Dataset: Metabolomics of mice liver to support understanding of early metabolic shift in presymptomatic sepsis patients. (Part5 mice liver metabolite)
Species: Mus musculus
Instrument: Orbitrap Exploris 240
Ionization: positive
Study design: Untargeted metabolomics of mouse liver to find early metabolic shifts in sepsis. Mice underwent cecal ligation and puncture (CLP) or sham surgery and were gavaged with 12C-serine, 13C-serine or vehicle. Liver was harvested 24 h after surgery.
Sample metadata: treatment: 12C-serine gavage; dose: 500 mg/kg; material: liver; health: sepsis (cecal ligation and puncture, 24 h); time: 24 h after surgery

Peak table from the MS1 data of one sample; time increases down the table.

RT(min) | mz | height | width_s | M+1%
6.21 | 190.107 | 6.7e4 | 3 | -
6.23 | 374.238 | 2.7e5 | 4 | 14
6.23 | 357.212 | 1.5e5 | 3 | -
6.23 | 73.065 | 1.3e5 | 4 | -
6.23 | 472.240 | 1.2e5 | 3 | -
6.23 | 316.175 | 1.2e5 | 3 | -
6.23 | 173.081 | 8.9e4 | 3 | -
6.24 | 432.280 | 1.8e5 | 3 | -
6.25 | 263.141 | 1.0e5 | 4 | -
6.25 | 657.976 | 9.9e4 | 3 | -
6.25 | 658.176 | 7.2e4 | 4 | -
6.26 | 217.155 | 3.2e5 | 2 | -
6.26 | 261.127 | 1.6e5 | 3 | -
6.26 | 187.144 | 1.4e5 | 4 | -
6.26 | 170.117 | 1.1e5 | 4 | -
6.26 | 295.129 | 6.8e4 | 3 | -
6.28 | 209.138 | 3.2e5 | 4 | -
6.28 | 281.113 | 6.6e4 | 3 | -
6.30 | 690.588 | 3.3e5 | 4 | -
6.30 | 690.989 | 1.9e5 | 4 | -
6.30 | 691.190 | 1.4e5 | 3 | -
6.30 | 575.825 | 1.3e5 | 2 | -
6.30 | 575.658 | 1.3e5 | 3 | -
6.31 | 358.207 | 6.4e5 | 3 | 12
6.31 | 690.789 | 3.2e5 | 3 | -
6.31 | 862.983 | 2.1e5 | 3 | 74
6.31 | 330.212 | 1.9e5 | 4 | -
6.31 | 690.388 | 1.7e5 | 3 | -
6.31 | 430.266 | 1.3e5 | 3 | -
6.31 | 341.181 | 1.2e5 | 3 | -
6.31 | 862.733 | 1.0e5 | 3 | 165
6.31 | 122.096 | 9.2e4 | 4 | -
6.31 | 175.090 | 6.3e4 | 119 | -
6.31 | 263.149 | 5.5e4 | 4 | -
6.32 | 227.175 | 3.2e5 | 4 | 12
6.32 | 169.086 | 2.6e5 | 5 | -
6.32 | 294.861 | 2.2e5 | 4 | 50
6.32 | 109.065 | 1.1e5 | 6 | -
6.32 | 344.207 | 7.6e4 | 3 | -
6.32 | 534.261 | 7.1e4 | 3 | -
6.32 | 302.207 | 7.0e4 | 3 | -
6.32 | 233.175 | 5.4e4 | 144 | -
6.33 | 217.155 | 2.6e5 | 3 | -
6.33 | 199.144 | 1.3e5 | 4 | -
6.33 | 204.123 | 1.3e5 | 4 | -
6.33 | 284.170 | 1.2e5 | 3 | -
6.33 | 187.097 | 1.2e5 | 4 | -
6.33 | 267.134 | 1.1e5 | 3 | -
6.33 | 266.147 | 9.3e4 | 4 | -
6.33 | 152.020 | 9.0e4 | 4 | -
6.33 | 267.144 | 8.8e4 | 4 | -
6.33 | 388.233 | 7.9e4 | 3 | -
6.34 | 237.123 | 4.9e5 | 3 | -
6.34 | 183.102 | 4.0e5 | 5 | 12
6.34 | 318.191 | 2.3e5 | 2 | -
6.34 | 259.105 | 2.2e5 | 3 | -
6.34 | 278.186 | 2.0e5 | 3 | -
6.34 | 360.202 | 8.9e4 | 3 | -
6.34 | 148.097 | 6.2e4 | 331 | -
6.36 | 239.137 | 2.8e5 | 4 | -
6.36 | 418.265 | 2.5e5 | 4 | 19
6.36 | 172.133 | 1.7e5 | 4 | -
6.36 | 112.112 | 6.2e4 | 4 | -
6.37 | 503.325 | 2.7e5 | 3 | -
6.37 | 252.166 | 1.8e5 | 3 | -
6.37 | 456.743 | 1.8e5 | 3 | -
6.37 | 225.110 | 1.4e5 | 8 | -
6.37 | 505.322 | 7.7e4 | 3 | -
6.38 | 416.213 | 5.2e5 | 3 | -
6.38 | 265.155 | 1.1e5 | 3 | -
6.38 | 287.081 | 8.6e4 | 4 | -
6.39 | 253.164 | 4.1e5 | 3 | 13
6.39 | 188.152 | 1.7e5 | 3 | -
6.39 | 283.213 | 1.1e5 | 3 | -
6.39 | 181.086 | 5.6e4 | 9 | -
6.40 | 102.091 | 1.2e5 | 31 | -
6.41 | 120.081 | 3.1e5 | 3 | -
6.41 | 278.233 | 1.4e5 | 4 | -
6.41 | 197.128 | 6.2e4 | 5 | -
6.41 | 237.133 | 5.6e4 | 3 | -
6.41 | 419.775 | 5.4e4 | 3 | -
6.42 | 211.144 | 8.7e4 | 5 | -
6.42 | 149.074 | 7.8e4 | 3 | -
6.44 | 358.222 | 1.8e5 | 3 | 24
6.44 | 374.239 | 1.4e5 | 3 | -
6.44 | 202.137 | 6.3e4 | 3 | -
6.44 | 207.099 | 6.1e4 | 3 | -
6.45 | 295.165 | 2.1e5 | 2 | -
6.45 | 81.070 | 1.7e5 | 3 | -
6.45 | 202.047 | 1.5e5 | 3 | -
6.45 | 279.134 | 1.3e5 | 3 | -
6.45 | 129.055 | 8.4e4 | 4 | -
6.45 | 292.176 | 6.0e4 | 3 | -
6.46 | 104.071 | 6.5e5 | 3 | -
6.46 | 202.180 | 2.1e5 | 3 | -
6.46 | 390.202 | 1.6e5 | 3 | -
6.46 | 202.107 | 1.6e5 | 3 | -
6.46 | 272.089 | 1.4e5 | 3 | -
6.46 | 216.123 | 1.4e5 | 3 | -
6.46 | 127.075 | 1.4e5 | 3 | -
6.46 | 462.291 | 1.2e5 | 3 | -
6.46 | 174.112 | 9.0e4 | 3 | -
6.46 | 270.191 | 8.0e4 | 3 | -
6.46 | 268.139 | 5.4e4 | 3 | -
6.47 | 583.377 | 3.0e5 | 5 | 64
6.47 | 156.102 | 2.2e5 | 4 | -
6.47 | 389.588 | 1.5e5 | 5 | 48
6.47 | 139.075 | 7.8e4 | 51 | -
6.47 | 298.097 | 7.6e4 | 3 | -
6.48 | 371.228 | 5.4e5 | 3 | -
6.48 | 245.186 | 4.3e5 | 3 | -
6.48 | 460.239 | 2.1e5 | 3 | -
6.48 | 328.197 | 1.8e5 | 2 | -
6.48 | 222.149 | 1.2e5 | 6 | -
6.48 | 249.127 | 6.7e4 | 4 | -
6.49 | 158.118 | 1.2e5 | 7 | -
6.50 | 430.244 | 4.2e5 | 3 | -
6.50 | 263.142 | 3.1e5 | 3 | -
6.50 | 387.260 | 8.3e4 | 3 | -
6.50 | 218.139 | 7.7e4 | 5 | -
6.50 | 179.128 | 7.1e4 | 9 | -
6.50 | 209.165 | 5.7e4 | 3 | -
6.52 | 414.249 | 1.7e5 | 4 | -
6.52 | 191.128 | 8.1e4 | 6 | -
6.53 | 446.260 | 4.2e5 | 3 | -
6.53 | 243.170 | 2.3e5 | 3 | -
6.53 | 297.191 | 1.6e5 | 4 | -
6.53 | 314.217 | 1.4e5 | 4 | -
6.53 | 160.133 | 1.1e5 | 4 | -
6.53 | 526.961 | 1.1e5 | 4 | 65
6.54 | 514.256 | 1.7e5 | 4 | 60
6.54 | 673.357 | 1.6e5 | 3 | 65
6.54 | 99.044 | 1.5e5 | 5 | -
6.54 | 217.107 | 8.2e4 | 5 | -
6.54 | 157.086 | 7.0e4 | 8 | -
6.54 | 579.287 | 5.6e4 | 3 | -
6.55 | 372.202 | 4.0e5 | 3 | -
6.55 | 195.088 | 2.2e5 | 3 | -
6.55 | 418.265 | 1.7e5 | 4 | -
6.55 | 213.073 | 1.2e5 | 3 | -
6.55 | 601.288 | 9.7e4 | 3 | -
6.56 | 522.289 | 4.3e5 | 3 | 80
6.56 | 252.166 | 2.9e5 | 3 | 30
6.56 | 503.325 | 2.6e5 | 3 | -
6.56 | 504.265 | 1.4e5 | 3 | -
6.56 | 253.100 | 1.1e5 | 3 | -
6.56 | 505.322 | 8.9e4 | 3 | -
6.56 | 782.931 | 8.4e4 | 3 | -
6.56 | 417.169 | 8.4e4 | 3 | -
6.56 | 197.081 | 6.7e4 | 3 | -
6.57 | 251.139 | 2.1e5 | 3 | -
6.59 | 223.154 | 2.2e5 | 12 | -
6.59 | 243.170 | 2.1e5 | 3 | -
6.59 | 874.831 | 1.6e5 | 3 | -
6.59 | 875.031 | 1.4e5 | 3 | -
6.59 | 875.232 | 1.3e5 | 3 | -
6.59 | 729.361 | 1.3e5 | 3 | -
6.59 | 415.253 | 7.8e4 | 8 | -
6.60 | 372.223 | 2.3e5 | 3 | -
6.60 | 729.193 | 1.2e5 | 3 | -
6.60 | 472.324 | 1.0e5 | 3 | -
6.60 | 177.091 | 8.6e4 | 3 | -
6.61 | 331.989 | 6.3e5 | 3 | 67
6.61 | 490.286 | 3.4e5 | 3 | -
6.61 | 225.160 | 2.6e5 | 3 | -
6.61 | 274.176 | 1.7e5 | 4 | -
6.61 | 358.174 | 1.1e5 | 2 | -
6.61 | 312.165 | 1.0e5 | 3 | -
6.62 | 187.096 | 2.3e5 | 3 | -
6.62 | 497.480 | 1.9e5 | 4 | 70
6.62 | 302.196 | 8.9e4 | 3 | -
6.62 | 99.080 | 7.3e4 | 33 | -
6.62 | 151.075 | 6.8e4 | 6 | -
6.63 | 561.299 | 6.5e5 | 3 | 40
6.63 | 561.048 | 5.0e5 | 3 | 103
6.63 | 747.729 | 3.3e5 | 3 | 116
6.63 | 316.223 | 1.5e5 | 5 | -
6.63 | 111.080 | 1.2e5 | 36 | -
6.63 | 314.175 | 1.2e5 | 3 | -
6.63 | 462.291 | 1.2e5 | 3 | -
6.63 | 449.040 | 8.9e4 | 3 | -
6.63 | 209.078 | 6.9e4 | 5 | -
6.63 | 168.066 | 5.3e4 | 4 | -
6.64 | 377.146 | 2.0e5 | 3 | -
6.64 | 514.981 | 1.4e5 | 3 | -
6.64 | 358.244 | 1.1e5 | 3 | -
6.64 | 831.416 | 1.0e5 | 3 | -
6.64 | 136.076 | 7.2e4 | 6 | -
6.65 | 334.222 | 3.1e5 | 3 | -
6.65 | 262.165 | 2.7e5 | 3 | -
6.65 | 212.118 | 1.3e5 | 4 | -
6.65 | 284.147 | 5.5e4 | 3 | -
6.67 | 483.762 | 3.2e5 | 3 | -
6.67 | 160.133 | 1.6e5 | 3 | -
6.67 | 350.254 | 1.3e5 | 3 | -
6.67 | 338.205 | 1.1e5 | 5 | -
6.67 | 142.123 | 1.0e5 | 3 | -
6.67 | 225.121 | 7.8e4 | 5 | -
6.67 | 144.102 | 5.6e4 | 80 | -
6.68 | 534.312 | 3.0e5 | 3 | -
6.68 | 198.160 | 2.5e5 | 4 | -
6.68 | 199.126 | 2.0e5 | 21 | -
6.68 | 253.116 | 1.7e5 | 3 | -
6.68 | 715.923 | 1.2e5 | 3 | -
6.68 | 213.160 | 9.4e4 | 54 | -
6.69 | 217.155 | 5.8e5 | 3 | -
6.69 | 239.137 | 3.3e5 | 4 | -
6.69 | 416.249 | 2.7e5 | 3 | -
6.69 | 186.112 | 1.4e5 | 4 | -
6.69 | 483.647 | 1.3e5 | 6 | 123
6.69 | 208.133 | 1.1e5 | 4 | -
6.69 | 231.134 | 5.3e4 | 5 | -
6.70 | 221.111 | 5.5e5 | 3 | -
6.70 | 582.810 | 2.3e5 | 3 | -
6.70 | 143.107 | 2.3e5 | 24 | -
6.70 | 375.130 | 1.8e5 | 3 | -
6.70 | 582.559 | 1.6e5 | 3 | -
6.70 | 267.134 | 1.6e5 | 3 | -
6.70 | 297.127 | 1.4e5 | 3 | -
6.70 | 776.410 | 1.3e5 | 2 | -
6.70 | 397.112 | 1.3e5 | 3 | -
6.70 | 263.139 | 9.3e4 | 3 | -
6.70 | 248.113 | 6.0e4 | 18 | -
6.71 | 267.180 | 3.5e5 | 6 | -
6.71 | 165.091 | 2.0e5 | 4 | -
6.71 | 506.317 | 1.2e5 | 3 | -
6.71 | 412.209 | 1.1e5 | 3 | -
6.72 | 73.065 | 2.1e5 | 7 | -
6.72 | 129.091 | 1.1e5 | 4 | -
6.72 | 148.039 | 9.4e4 | 5 | -
6.72 | 149.117 | 7.3e4 | 3 | -
6.72 | 257.150 | 7.2e4 | 8 | -
6.73 | 186.149 | 5.9e5 | 3 | -
6.73 | 240.181 | 1.8e5 | 5 | -
6.73 | 578.339 | 1.7e5 | 3 | -
6.73 | 393.755 | 1.7e5 | 4 | 54
6.73 | 679.398 | 1.0e5 | 3 | -
6.74 | 357.215 | 5.9e5 | 3 | 35
6.74 | 306.191 | 3.5e5 | 5 | -
6.74 | 713.422 | 3.1e5 | 3 | 38
6.74 | 194.025 | 1.2e5 | 4 | -
6.74 | 331.079 | 6.2e4 | 5 | -
6.76 | 340.260 | 6.6e5 | 3 | 17
6.76 | 206.154 | 4.2e5 | 4 | 18
6.76 | 310.150 | 3.3e5 | 5 | 13
6.76 | 123.117 | 3.1e5 | 4 | -
6.76 | 588.018 | 3.1e5 | 3 | 115
6.76 | 251.139 | 2.7e5 | 3 | -
6.76 | 107.085 | 2.2e5 | 11 | -
6.76 | 209.115 | 2.2e5 | 4 | -
6.76 | 588.995 | 1.5e5 | 3 | 87
6.76 | 169.122 | 1.3e5 | 5 | -
6.76 | 132.102 | 1.3e5 | 3 | -
6.76 | 169.133 | 5.4e4 | 5 | -
6.77 | 279.170 | 5.3e5 | 3 | -
6.77 | 508.729 | 3.2e5 | 3 | 62
6.77 | 460.275 | 2.1e5 | 3 | -
6.77 | 550.343 | 1.0e5 | 3 | -
6.77 | 180.102 | 6.1e4 | 9 | -
6.78 | 193.143 | 5.3e5 | 5 | 9
6.78 | 315.105 | 5.2e5 | 5 | 15
6.78 | 233.102 | 3.9e5 | 5 | -
6.78 | 293.123 | 2.1e5 | 4 | -
6.78 | 660.885 | 1.4e5 | 3 | -
6.78 | 661.136 | 1.2e5 | 3 | -
6.78 | 281.150 | 1.2e5 | 3 | -
6.78 | 435.272 | 1.0e5 | 3 | -
6.78 | 173.079 | 8.4e4 | 7 | -
6.78 | 660.634 | 7.3e4 | 3 | -
6.78 | 324.165 | 6.4e4 | 5 | -
6.79 | 346.324 | 2.6e5 | 3 | -
6.79 | 652.016 | 9.7e4 | 3 | 136
6.79 | 783.290 | 8.7e4 | 3 | -
6.79 | 402.270 | 7.9e4 | 6 | -
6.79 | 105.070 | 5.6e4 | 3 | -
6.79 | 91.054 | 5.4e4 | 4 | -
6.80 | 215.125 | 3.1e5 | 6 | -
6.80 | 117.091 | 2.3e5 | 7 | -
6.80 | 88.022 | 1.9e5 | 3 | -
6.80 | 400.218 | 1.1e5 | 3 | -
6.80 | 139.123 | 7.9e4 | 3 | -
6.80 | 284.207 | 5.8e4 | 3 | -
6.80 | 70.065 | 5.3e4 | 79 | -
6.81 | 277.158 | 2.4e5 | 4 | -
6.81 | 188.093 | 2.2e5 | 3 | -
6.81 | 311.207 | 1.6e5 | 4 | -
6.81 | 328.233 | 1.6e5 | 4 | -
6.81 | 297.217 | 1.1e5 | 3 | -
6.81 | 283.152 | 5.8e4 | 10 | -
6.82 | 559.984 | 5.2e5 | 3 | 96
6.82 | 504.302 | 2.0e5 | 2 | -
6.82 | 350.218 | 1.6e5 | 3 | -
6.82 | 682.039 | 1.1e5 | 3 | -
6.82 | 131.052 | 1.0e5 | 3 | -
6.83 | 304.696 | 1.8e5 | 3 | -
6.83 | 296.183 | 1.7e5 | 3 | -
6.83 | 333.699 | 9.6e4 | 3 | -
6.83 | 143.070 | 8.9e4 | 5 | -
6.85 | 153.091 | 2.7e5 | 6 | -
6.85 | 125.096 | 2.4e5 | 20 | -
6.85 | 152.107 | 2.2e5 | 4 | -
6.85 | 202.144 | 2.1e5 | 5 | -
6.85 | 142.123 | 1.8e5 | 4 | -
6.85 | 135.080 | 1.4e5 | 4 | -
6.85 | 203.128 | 1.1e5 | 4 | -
6.85 | 229.143 | 8.5e4 | 9 | -
6.85 | 182.118 | 8.3e4 | 4 | -
6.85 | 97.101 | 7.3e4 | 7 | -
6.85 | 124.112 | 7.1e4 | 3 | -
6.86 | 232.154 | 3.0e5 | 3 | -
6.86 | 214.144 | 1.7e5 | 3 | -
6.86 | 757.449 | 1.4e5 | 3 | 99
6.86 | 159.102 | 8.3e4 | 3 | -
6.86 | 446.296 | 7.5e4 | 3 | -
6.86 | 795.068 | 7.0e4 | 3 | -
6.87 | 173.117 | 6.5e5 | 4 | 9
6.87 | 514.335 | 4.2e5 | 3 | -
6.87 | 364.225 | 1.3e5 | 3 | -
6.87 | 154.123 | 1.1e5 | 7 | -
6.87 | 242.115 | 9.5e4 | 3 | -
6.87 | 793.957 | 9.3e4 | 3 | -
6.87 | 664.805 | 7.8e4 | 3 | -
6.87 | 757.651 | 6.9e4 | 3 | -
6.87 | 119.086 | 6.5e4 | 17 | -
6.87 | 113.071 | 5.9e4 | 69 | -
6.88 | 652.412 | 6.2e5 | 3 | 31
6.88 | 109.101 | 3.9e5 | 8 | -
6.88 | 326.709 | 3.7e5 | 3 | -
6.88 | 335.223 | 1.8e5 | 3 | -
6.88 | 548.328 | 1.6e5 | 3 | -
6.88 | 187.133 | 1.5e5 | 5 | -
6.88 | 781.210 | 1.1e5 | 3 | -
6.88 | 287.148 | 9.3e4 | 25 | -
6.88 | 255.121 | 8.2e4 | 11 | -
6.89 | 582.659 | 4.3e5 | 3 | 90
6.89 | 718.721 | 3.6e5 | 3 | 141
6.89 | 781.322 | 1.8e5 | 4 | -
6.89 | 372.259 | 1.7e5 | 4 | -
6.89 | 258.133 | 1.5e5 | 3 | -
6.89 | 781.099 | 1.4e5 | 3 | -
6.89 | 757.399 | 1.0e5 | 4 | 70
6.89 | 163.039 | 6.6e4 | 6 | -
6.90 | 245.150 | 5.6e5 | 3 | -
6.90 | 241.068 | 4.6e5 | 3 | -
6.90 | 140.107 | 4.3e5 | 3 | -
6.90 | 95.085 | 3.9e5 | 7 | -
6.90 | 283.105 | 2.4e5 | 3 | -
6.90 | 112.112 | 1.5e5 | 3 | -
6.90 | 703.292 | 1.4e5 | 3 | -
6.90 | 879.111 | 1.2e5 | 4 | -
6.91 | 696.438 | 4.4e5 | 3 | 38
6.91 | 348.723 | 4.1e5 | 3 | -
6.91 | 386.238 | 1.4e5 | 3 | -
6.91 | 199.096 | 1.1e5 | 5 | -
6.91 | 193.122 | 6.7e4 | 9 | -
6.92 | 173.081 | 5.8e5 | 3 | -
6.92 | 357.236 | 4.0e5 | 3 | 34
6.92 | 234.134 | 3.6e5 | 3 | -
6.92 | 784.752 | 1.9e5 | 2 | 84
6.92 | 239.089 | 1.8e5 | 3 | -
6.92 | 155.070 | 1.3e5 | 3 | -
6.92 | 111.044 | 9.1e4 | 6 | -
6.92 | 127.112 | 8.9e4 | 11 | -
6.92 | 299.149 | 6.3e4 | 3 | -
6.92 | 819.832 | 6.0e4 | 3 | -
6.93 | 502.786 | 2.1e5 | 3 | -
6.93 | 690.380 | 1.9e5 | 2 | -
6.93 | 934.344 | 9.8e4 | 3 | -
6.95 | 629.300 | 3.9e5 | 2 | -
6.95 | 498.804 | 2.8e5 | 5 | 62
6.95 | 298.163 | 2.7e5 | 3 | -
6.95 | 689.711 | 1.8e5 | 3 | -
6.95 | 408.252 | 1.4e5 | 3 | -
6.95 | 237.170 | 1.2e5 | 9 | -
6.95 | 416.285 | 1.2e5 | 4 | -
6.95 | 201.112 | 1.1e5 | 13 | -
6.95 | 223.094 | 7.2e4 | 45 | -
6.95 | 129.091 | 5.3e4 | 5 | -
6.96 | 379.249 | 6.1e5 | 3 | 38
6.96 | 294.179 | 4.6e5 | 3 | -
6.96 | 227.175 | 4.0e5 | 4 | -
6.96 | 370.736 | 3.2e5 | 3 | 41
6.96 | 272.197 | 3.1e5 | 3 | -
6.96 | 539.645 | 2.9e5 | 3 | 88
6.96 | 199.180 | 2.6e5 | 30 | -
6.96 | 740.464 | 2.6e5 | 3 | -
6.96 | 809.465 | 1.4e5 | 3 | -
6.96 | 663.358 | 1.0e5 | 3 | -
6.96 | 243.122 | 7.1e4 | 18 | -
6.96 | 177.112 | 6.6e4 | 6 | -
6.96 | 198.149 | 6.4e4 | 8 | -
6.97 | 279.170 | 5.5e5 | 3 | -
6.97 | 453.344 | 3.7e5 | 3 | -
6.97 | 933.582 | 3.4e5 | 4 | -
6.97 | 115.075 | 2.8e5 | 4 | -
6.97 | 182.190 | 2.2e5 | 3 | -
6.97 | 301.152 | 1.7e5 | 3 | -
6.97 | 233.175 | 5.4e4 | 8 | -
6.97 | 366.865 | 5.3e4 | 14 | -
6.98 | 933.407 | 4.3e5 | 3 | -
